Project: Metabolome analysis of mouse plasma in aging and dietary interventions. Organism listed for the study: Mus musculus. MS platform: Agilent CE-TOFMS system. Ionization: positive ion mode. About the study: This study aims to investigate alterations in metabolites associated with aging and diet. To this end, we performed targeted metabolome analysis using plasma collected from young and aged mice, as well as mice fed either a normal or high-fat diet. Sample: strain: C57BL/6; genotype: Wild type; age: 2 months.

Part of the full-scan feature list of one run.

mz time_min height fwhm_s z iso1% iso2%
135.069 37.35 2.7e3 13 - - -
75.223 37.35 2.6e3 17 - - -
115.285 37.36 6.3e3 21 - - -
228.198 37.36 4.4e3 19 - - -
66.841 37.36 3.0e3 7 - - -
246.573 37.36 2.7e3 23 - - -
187.061 37.36 2.6e3 3 - - -
317.086 37.38 3.9e3 30 - - -
195.074 37.39 4.0e3 10 - - -
336.105 37.40 4.3e3 14 - - -
66.658 37.40 3.9e3 5 - - -
209.560 37.41 6.6e3 20 - - -
201.570 37.41 4.4e3 22 - - -
385.283 37.41 3.9e3 15 - - -
256.113 37.41 2.6e3 7 - - -
229.148 37.41 2.6e3 11 - - -
66.160 37.43 1.1e4 9 - - -
282.091 37.43 7.0e3 22 - - -
197.079 37.43 6.5e3 12 - - -
146.056 37.44 5.5e3 22 - - -
405.101 37.44 3.4e3 15 - - -
97.031 37.45 6.5e3 10 - - -
398.113 37.45 6.3e3 18 - - -
386.097 37.45 5.3e3 21 - - -
413.324 37.45 4.5e3 1738 - - -
387.112 37.45 2.7e3 9 - - -
372.121 37.46 9.8e3 19 2 37 -
115.317 37.46 5.1e3 4 - - -
292.093 37.46 4.2e3 11 - - -
385.292 37.46 3.5e3 12 - - -
289.102 37.46 2.8e3 8 - - -
387.611 37.47 4.3e3 17 - - -
298.082 37.47 4.1e3 30 - - -
391.120 37.47 2.7e3 15 - - -
66.253 37.49 6.8e3 7 - - -
457.353 37.54 3.2e3 171 - - -
55.035 37.55 7.5e3 25 - - -
59.050 37.55 3.1e3 1963 - - -
369.301 37.56 5.7e3 190 - - -
297.245 37.57 5.1e3 8 - - -
